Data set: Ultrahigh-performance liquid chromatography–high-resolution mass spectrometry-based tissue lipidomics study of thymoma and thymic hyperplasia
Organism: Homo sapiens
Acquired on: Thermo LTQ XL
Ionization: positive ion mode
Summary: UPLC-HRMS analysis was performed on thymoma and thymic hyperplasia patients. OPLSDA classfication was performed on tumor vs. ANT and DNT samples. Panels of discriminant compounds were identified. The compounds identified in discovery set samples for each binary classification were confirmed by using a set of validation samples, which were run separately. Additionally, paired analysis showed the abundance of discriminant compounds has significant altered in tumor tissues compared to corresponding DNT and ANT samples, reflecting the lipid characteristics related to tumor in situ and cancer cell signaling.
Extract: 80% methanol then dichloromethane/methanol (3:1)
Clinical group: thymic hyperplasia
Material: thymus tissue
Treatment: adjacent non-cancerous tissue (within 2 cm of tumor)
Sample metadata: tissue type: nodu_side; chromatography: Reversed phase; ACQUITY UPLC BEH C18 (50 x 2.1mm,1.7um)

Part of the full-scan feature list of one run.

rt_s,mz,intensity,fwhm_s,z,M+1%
957,384.357,2.9e4,57,1,23
958,899.708,6.8e4,9,1,61
958,915.682,6.5e4,9,1,54
958,778.691,3.8e4,20,1,56
958,776.748,3.0e4,8,1,65
958,199.992,1.3e4,13,-,-
958,895.732,1.3e4,11,-,-
958,873.693,3.7e4,11,1,57
958,918.753,3.4e4,20,1,60
958,944.769,2.9e4,11,1,62
958,485.466,1.7e4,41,-,-
958,550.591,1.5e4,6,1,26
958,1128.315,1.1e4,13,-,-
959,890.670,1.7e4,11,-,-
959,606.653,1.7e4,7,1,37
959,1129.314,1.5e4,9,1,65
960,804.706,2.9e4,15,-,-
960,994.328,2.7e4,12,1,68
960,847.821,2.5e4,8,1,56
960,828.779,1.4e4,17,1,72
960,338.327,1.3e4,8,-,-
961,831.726,1.3e4,18,-,-
962,948.857,1.2e4,17,-,-
964,795.726,4.3e4,7,1,28
964,771.646,2.1e4,6,1,68
965,856.738,5.9e4,10,1,53
965,894.810,5.3e4,14,1,51
965,882.752,3.4e4,11,1,64
965,787.619,1.3e4,9,1,79
966,797.662,3.5e4,7,1,55
966,792.673,1.6e4,6,1,57
967,847.757,1.1e5,7,1,23
967,813.637,4.2e4,6,1,34
967,790.763,1.5e4,7,-,-
968,823.677,3.6e4,13,1,56
968,839.652,3.4e4,9,1,53
968,805.709,1.8e4,19,-,-
968,947.845,1.3e4,32,-,-
968,1159.019,1.3e4,8,1,86
968,836.733,1.1e4,14,-,-
969,163.227,1.1e5,7,-,-
969,920.826,4.9e4,36,1,58
969,830.722,2.6e4,14,-,-
969,1185.034,1.4e4,8,1,95
969,760.584,1.2e4,9,-,-
969,1006.817,1.2e4,4,1,59
970,818.763,2.1e4,8,1,53
970,818.695,1.8e4,8,-,-
970,599.502,1.2e4,9,-,-
971,865.667,4.1e4,7,1,65
971,849.694,3.7e4,14,1,56
971,821.728,3.1e4,12,-,-
971,1004.803,1.4e4,15,1,69
971,818.683,1.6e4,7,-,-
972,870.708,3.8e4,6,1,37
972,165.894,1.6e4,10,-,-
972,966.396,1.1e4,11,-,-
972,980.801,1.1e4,10,-,-
973,199.987,2.6e4,8,-,-
973,912.775,1.6e4,7,-,-
973,901.792,1.5e4,10,-,-
973,940.794,1.2e4,11,-,-
974,946.784,1.1e5,8,1,56
974,891.683,1.1e5,12,1,49
974,917.698,8.6e4,14,1,51
974,871.788,4.3e4,9,-,-
974,198.123,3.2e4,7,-,-
974,899.808,2.9e4,5,-,-
974,897.806,2.7e4,10,-,-
974,217.692,1.7e4,8,-,-
974,844.790,1.4e4,8,-,-
974,231.117,1.4e4,9,-,-
974,224.196,1.2e4,12,-,-
975,875.709,1.1e5,11,1,52
975,1070.349,1.4e4,11,1,80
975,799.948,1.2e4,20,-,-
976,780.707,1.2e5,14,1,52
976,874.763,2.6e4,7,-,-
976,870.692,2.2e4,10,1,46
976,896.831,1.9e4,9,-,-
977,901.723,7.1e4,14,1,68
977,754.691,4.1e4,17,1,37
977,849.837,2.0e4,5,1,50
977,914.777,1.7e4,10,-,-
977,872.735,1.4e4,10,-,-
977,446.370,1.1e4,9,-,-
977,898.738,1.1e4,9,-,-
978,896.742,4.1e4,13,-,-
978,338.326,1.2e4,12,-,-
978,972.801,1.2e4,14,1,81
979,384.358,3.7e4,28,-,-
979,830.796,3.3e4,8,1,56
980,384.338,3.9e4,12,1,22
980,384.334,2.9e4,7,1,29
980,445.367,2.8e4,14,-,-
980,974.816,1.4e4,34,-,-
980,835.758,1.3e4,8,-,-
980,896.707,1.1e4,22,-,-
981,927.739,1.7e4,6,1,58
981,912.800,1.6e4,12,1,79
981,244.191,1.3e4,10,-,-
982,163.228,1.0e5,7,-,-
982,102.533,7.9e4,6,-,-
982,163.339,7.5e4,5,-,-
982,102.645,4.7e4,5,-,-
982,384.325,1.1e4,11,-,-
983,910.784,1.9e4,16,1,67
983,943.713,1.7e4,7,1,60
984,815.651,2.1e4,5,-,-
984,166.118,1.6e4,4,-,-
985,799.678,2.9e4,5,1,52
985,1187.050,1.8e4,7,1,98
985,1142.366,1.2e4,10,-,-
985,824.762,1.2e4,5,-,-
986,825.694,6.5e4,7,1,44
986,852.713,5.4e4,6,-,-
986,847.736,3.6e4,10,-,-
986,847.791,3.3e4,8,-,-
986,846.815,1.9e4,12,1,63
986,1143.365,1.5e4,6,1,83
987,867.683,8.0e4,5,1,40
987,851.710,6.2e4,14,-,-
987,841.669,3.9e4,9,1,50
987,384.337,3.4e4,25,-,-
989,872.815,1.0e5,6,-,-
989,872.726,9.0e4,8,1,66
989,898.834,4.9e4,13,-,-
989,898.742,4.4e4,4,-,-
989,199.985,2.1e4,9,-,-
989,872.619,2.0e4,12,3,115
989,872.580,1.5e4,9,3,176
989,211.692,1.5e4,11,-,-
989,966.401,1.4e4,8,-,-
989,855.734,1.3e4,30,-,-
989,384.324,1.2e4,7,-,-
990,903.809,2.9e4,11,-,-
990,1152.893,2.6e4,4,-,-
990,950.801,2.5e4,7,-,-
990,224.699,2.0e4,11,-,-
990,846.835,1.8e4,10,1,68
990,873.609,1.8e4,6,-,-
990,872.998,1.8e4,5,-,-
990,873.919,1.3e4,5,-,-
990,916.811,1.2e4,4,-,-
990,205.086,1.2e4,18,-,-
990,873.808,9.9e4,9,-,-
990,218.196,4.1e4,11,-,-
990,873.030,2.0e4,7,-,-
990,1043.839,1.8e4,12,-,-
990,799.944,1.8e4,13,-,-
990,873.006,1.6e4,10,-,-
990,720.553,1.3e4,37,-,-
990,339.333,1.2e4,5,-,-
990,224.950,1.2e4,11,-,-
991,919.713,9.9e4,13,1,49
991,903.739,8.7e4,14,1,62
991,928.822,5.2e4,13,-,-
991,429.519,2.3e4,13,-,-
991,218.446,2.1e4,11,-,-
991,894.810,1.8e4,13,-,-
991,942.809,1.6e4,10,-,-
991,873.640,1.5e4,5,-,-
991,790.672,1.1e4,21,-,-
992,898.748,6.3e4,8,1,53
992,199.988,3.5e4,9,-,-
992,873.684,3.2e4,5,-,-
992,875.805,3.1e4,8,-,-
992,100.202,2.4e4,10,-,-
992,921.830,2.1e4,10,-,-
992,914.789,2.0e4,8,1,63
992,966.414,1.6e4,8,-,-
992,618.508,1.4e4,10,-,-
992,898.673,1.2e4,10,-,-
992,241.606,1.1e4,12,-,-
993,872.819,1.0e5,10,1,66
993,846.721,3.3e4,9,-,-
993,899.837,3.0e4,12,-,-
993,873.866,2.8e4,8,-,-
993,846.801,2.5e4,10,-,-
993,872.946,1.5e4,8,-,-
993,442.400,1.2e4,12,-,-
993,125.107,1.1e4,16,-,-
994,848.786,2.6e4,7,-,-
994,1069.854,1.3e4,10,-,-
994,873.881,1.2e4,4,-,-
994,1197.921,1.1e4,12,-,-
995,889.796,1.9e4,11,-,-
995,899.733,1.7e4,4,-,-
995,872.625,1.5e4,6,-,-
995,384.367,1.3e4,7,-,-
995,846.825,1.3e4,5,-,-
995,1044.839,1.2e4,12,-,-
996,915.818,1.9e4,14,-,-
996,832.812,1.8e4,6,1,75
996,384.331,1.5e4,4,-,-
997,782.723,6.9e4,13,1,63
997,888.797,6.3e4,9,1,39
997,865.726,1.4e4,4,-,-
997,945.728,1.8e4,9,1,51
997,187.126,1.4e4,13,-,-
